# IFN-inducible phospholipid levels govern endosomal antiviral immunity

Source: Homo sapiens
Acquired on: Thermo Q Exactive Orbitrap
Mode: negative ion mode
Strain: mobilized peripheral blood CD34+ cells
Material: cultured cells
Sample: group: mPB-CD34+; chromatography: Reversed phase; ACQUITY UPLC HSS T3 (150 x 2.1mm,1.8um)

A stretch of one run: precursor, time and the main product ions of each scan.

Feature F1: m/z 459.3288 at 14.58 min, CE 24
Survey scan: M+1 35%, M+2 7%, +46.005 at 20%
peak_mz: 51.0373; 61.9869; 64.9969; 129.9742; 227.8578; 261.2741; 305.8597; 453.5300; 459.3281
RA: 5; 3; 2; 2; 2; 2; 2; 2; 100

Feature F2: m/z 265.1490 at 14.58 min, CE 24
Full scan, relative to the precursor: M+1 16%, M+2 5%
peak_mz: 61.9870; 90.9397; 96.9588; 112.9848; 129.9745; 158.9742; 180.0319; 265.1478
RA: 25; 9; 14; 14; 13; 9; 8; 100

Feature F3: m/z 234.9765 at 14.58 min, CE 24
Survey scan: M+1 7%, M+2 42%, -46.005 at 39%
peak_mz: 59.0125; 191.9836; 207.9525; 233.1554; 234.9752
RA: 100; 5; 4; 4; 5

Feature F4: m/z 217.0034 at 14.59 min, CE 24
peak_mz: 59.0124; 61.9871; 83.9877; 89.8992; 92.0751; 170.8868; 171.8846; 174.9917; 215.0102; 215.0510; 217.0033
RA: 82; 100; 12; 12; 17; 48; 81; 33; 42; 20; 30

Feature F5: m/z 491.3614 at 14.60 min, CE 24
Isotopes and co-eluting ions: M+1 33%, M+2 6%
peak_mz: 92.0742; 95.9544; 325.1839
RA: 100; 38; 82

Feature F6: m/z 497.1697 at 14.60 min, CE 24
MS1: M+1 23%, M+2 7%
peak_mz: 61.9868; 92.0751; 226.8073; 247.9311; 308.7953; 314.3418; 464.1034; 497.1713
RA: 31; 31; 21; 24; 23; 22; 23; 100

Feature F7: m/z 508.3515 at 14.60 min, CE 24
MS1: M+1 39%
peak_mz: 59.0125; 61.9870; 111.8496; 146.9650; 242.0102; 392.2961; 429.3388
RA: 61; 100; 8; 17; 9; 9; 10

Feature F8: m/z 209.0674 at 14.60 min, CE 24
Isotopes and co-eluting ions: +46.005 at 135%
peak_mz: 59.0124; 61.9870; 76.9687; 89.9244; 92.0728; 92.0781; 119.9615; 127.0003; 128.0338; 130.9815; 163.9136; 164.8938; 191.0563; 207.0128; 209.0660
RA: 54; 27; 54; 24; 37; 17; 44; 44; 23; 16; 17; 19; 36; 45; 100

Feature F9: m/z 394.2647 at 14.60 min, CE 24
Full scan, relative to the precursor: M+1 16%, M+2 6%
peak_mz: 59.0125; 60.0158; 61.9842; 61.9869; 180.2175; 311.1690; 312.1729; 325.1845; 326.1898; 327.1850
RA: 100; 14; 6; 47; 9; 87; 21; 83; 20; 12

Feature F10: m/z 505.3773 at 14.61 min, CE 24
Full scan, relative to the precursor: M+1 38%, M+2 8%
peak_mz: 59.0125; 445.3541; 459.3284; 460.3330
RA: 100; 6; 18; 7

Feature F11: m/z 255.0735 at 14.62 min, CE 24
peak_mz: 61.9869; 102.9561; 156.9057; 175.8047; 253.2168
RA: 41; 30; 31; 32; 100

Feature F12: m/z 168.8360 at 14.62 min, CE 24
peak_mz: 59.0124; 61.9870; 83.0238; 125.0962; 126.0551; 168.8355
RA: 16; 75; 100; 6; 4; 52

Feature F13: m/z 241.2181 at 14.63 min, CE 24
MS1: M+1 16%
peak_mz: 59.0125; 61.9870; 92.0752; 186.9837; 197.1554; 241.2174
RA: 26; 37; 13; 5; 6; 100

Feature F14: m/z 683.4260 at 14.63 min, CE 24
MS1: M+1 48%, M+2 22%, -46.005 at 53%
peak_mz: 61.9870; 68.9723; 93.0944; 330.7752; 338.3701; 369.0157; 371.8353; 505.3216; 506.3215; 513.0274; 548.0038
RA: 27; 16; 18; 22; 20; 20; 22; 100; 40; 19; 20

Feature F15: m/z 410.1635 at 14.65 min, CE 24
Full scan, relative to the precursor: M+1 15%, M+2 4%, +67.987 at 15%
peak_mz: 61.9870; 92.0752; 94.9677; 215.0876; 325.1856; 326.1881
RA: 12; 20; 7; 7; 100; 24

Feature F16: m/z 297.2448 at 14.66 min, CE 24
peak_mz: 61.9868; 65.0447; 77.9434; 120.0241; 170.1176; 183.0119; 244.2926; 281.0945; 297.2434
RA: 16; 15; 16; 15; 17; 27; 17; 18; 100

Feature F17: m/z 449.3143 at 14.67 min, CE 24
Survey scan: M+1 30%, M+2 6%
peak_mz: 56.8342; 60.2587; 60.6061; 61.9870; 90.6452; 96.5098; 97.6077; 102.7946; 146.9657; 168.3586; 303.3366
RA: 57; 54; 55; 100; 50; 58; 58; 63; 69; 62; 66

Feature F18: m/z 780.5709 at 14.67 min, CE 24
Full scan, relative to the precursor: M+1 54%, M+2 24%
peak_mz: 61.9870; 84.9129; 92.0743; 129.1581; 273.2120; 487.8835; 587.8967; 620.4776
RA: 100; 7; 20; 9; 9; 12; 10; 11

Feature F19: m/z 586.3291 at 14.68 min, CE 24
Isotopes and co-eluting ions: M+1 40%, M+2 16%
peak_mz: 61.9870; 82.9376; 146.9652; 202.9709; 232.2582; 236.7787; 255.2338; 263.7334; 277.2388
RA: 100; 11; 18; 12; 13; 12; 17; 13; 12

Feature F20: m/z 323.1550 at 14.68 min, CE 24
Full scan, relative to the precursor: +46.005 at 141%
peak_mz: 57.0097; 61.9869; 191.0567; 255.2327; 323.1569
RA: 16; 45; 28; 43; 100

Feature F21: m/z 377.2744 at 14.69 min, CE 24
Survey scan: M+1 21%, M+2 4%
peak_mz: 51.9210; 57.0625; 68.9407; 85.0112; 122.0988; 175.8402; 320.0354
RA: 75; 65; 68; 83; 82; 82; 100

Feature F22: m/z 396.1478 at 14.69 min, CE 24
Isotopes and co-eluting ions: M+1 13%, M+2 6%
peak_mz: 61.9870; 83.0490; 146.9643; 311.1695; 312.1732; 326.1914; 339.2018; 396.1465
RA: 38; 6; 7; 100; 20; 8; 10; 6

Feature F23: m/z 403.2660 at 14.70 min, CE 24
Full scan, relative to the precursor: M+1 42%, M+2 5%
peak_mz: 61.9870; 99.0580; 99.0868; 146.9653; 205.8083; 269.0345; 403.2628
RA: 21; 11; 11; 25; 11; 22; 100

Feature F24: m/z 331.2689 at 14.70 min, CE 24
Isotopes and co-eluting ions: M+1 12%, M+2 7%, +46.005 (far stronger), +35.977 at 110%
peak_mz: 61.9871; 111.9943; 112.9845; 131.8834; 280.1890; 331.2683
RA: 15; 15; 43; 18; 21; 100

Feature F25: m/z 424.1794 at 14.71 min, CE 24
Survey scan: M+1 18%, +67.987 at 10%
peak_mz: 50.9667; 53.9947; 61.9870; 121.0827; 138.8799; 157.8027; 339.2008; 340.2046; 411.7818; 424.1779
RA: 8; 9; 23; 10; 10; 9; 100; 34; 10; 13

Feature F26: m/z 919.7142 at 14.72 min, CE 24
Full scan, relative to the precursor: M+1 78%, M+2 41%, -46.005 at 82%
peak_mz: 65.0198; 84.8817; 92.0720; 93.9917; 118.9243; 158.9753; 741.6118; 742.6110; 918.0087
RA: 15; 15; 38; 16; 18; 21; 100; 45; 20

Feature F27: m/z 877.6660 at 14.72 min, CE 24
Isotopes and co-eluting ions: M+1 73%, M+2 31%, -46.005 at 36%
peak_mz: 61.9870; 92.0724; 92.0779; 146.9640; 263.0775; 279.0868; 699.5602; 700.5693; 719.1663
RA: 100; 71; 69; 36; 39; 35; 91; 45; 41

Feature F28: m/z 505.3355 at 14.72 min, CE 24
peak_mz: 59.0125; 61.9870; 445.3537; 459.3266; 460.3318
RA: 100; 4; 7; 18; 9

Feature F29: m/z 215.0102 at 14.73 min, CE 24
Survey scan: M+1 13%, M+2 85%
peak_mz: 59.0125; 61.9871; 167.1063; 178.0185; 199.1331; 213.0177; 213.1499; 213.1864; 215.0097
RA: 22; 100; 10; 11; 10; 14; 24; 61; 86

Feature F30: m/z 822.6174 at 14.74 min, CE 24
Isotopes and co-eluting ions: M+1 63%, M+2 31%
peak_mz: 61.9870; 98.0459; 146.1834; 251.1337; 255.0245; 265.8234; 377.3889; 392.7307; 473.1099; 525.5591
RA: 100; 4; 4; 4; 4; 4; 5; 4; 4; 5

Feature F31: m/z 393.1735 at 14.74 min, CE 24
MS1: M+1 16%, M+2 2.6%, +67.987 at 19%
peak_mz: 59.0125; 61.9870; 311.1695; 312.1728; 325.1853; 326.1885
RA: 100; 11; 18; 4; 26; 6

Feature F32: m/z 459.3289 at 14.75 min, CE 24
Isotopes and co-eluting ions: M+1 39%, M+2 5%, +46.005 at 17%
peak_mz: 51.0355; 51.0375; 61.9870; 134.0425; 146.9650; 154.8512; 459.3281
RA: 2; 4; 3; 2; 4; 2; 100

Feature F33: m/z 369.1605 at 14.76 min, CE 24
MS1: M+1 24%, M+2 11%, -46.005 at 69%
peak_mz: 57.0037; 61.9870; 92.0762; 101.8928; 111.0201; 119.9463; 141.9551; 157.0824; 163.0514; 175.1918; 311.1696; 336.2317; 350.8985
RA: 22; 74; 62; 25; 28; 32; 25; 29; 28; 28; 100; 32; 35

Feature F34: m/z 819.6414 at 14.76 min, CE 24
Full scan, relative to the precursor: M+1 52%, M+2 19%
peak_mz: 57.9742; 79.9728; 86.0742; 109.8704; 255.2344; 281.2496; 594.4025; 627.5204; 628.5269; 759.6193; 760.6184
RA: 25; 16; 17; 18; 36; 72; 20; 100; 55; 51; 37

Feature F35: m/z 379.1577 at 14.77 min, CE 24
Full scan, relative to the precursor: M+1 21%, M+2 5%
peak_mz: 61.9869; 146.9653; 198.0933; 297.1540; 311.1689; 312.1727; 314.6913; 351.0160
RA: 9; 7; 7; 20; 100; 19; 8; 8

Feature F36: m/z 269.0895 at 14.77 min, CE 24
peak_mz: 55.8947; 59.0125; 61.9867; 67.9756; 154.8429; 210.1164; 265.7935; 267.2335
RA: 10; 100; 13; 11; 14; 11; 12; 25

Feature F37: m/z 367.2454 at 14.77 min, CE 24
peak_mz: 61.9869; 119.9457; 297.1539; 299.1613
RA: 100; 31; 69; 37

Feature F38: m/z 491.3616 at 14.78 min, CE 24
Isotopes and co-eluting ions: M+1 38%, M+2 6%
peak_mz: 61.9869; 92.0713; 92.0764; 146.9651; 208.8914; 329.0639; 339.2003
RA: 77; 47; 73; 78; 48; 52; 100

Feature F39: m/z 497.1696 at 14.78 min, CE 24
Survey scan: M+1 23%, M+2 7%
peak_mz: 52.9703; 61.9869; 83.8749; 92.0760; 99.8725; 118.1206; 146.9651; 171.9827; 460.5058; 497.1678
RA: 12; 25; 15; 14; 12; 13; 34; 23; 14; 100

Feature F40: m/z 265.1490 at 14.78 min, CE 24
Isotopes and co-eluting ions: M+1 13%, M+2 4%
peak_mz: 61.9869; 63.0333; 92.0735; 96.9588; 112.9844; 228.1122; 265.1482
RA: 40; 8; 15; 14; 14; 9; 100
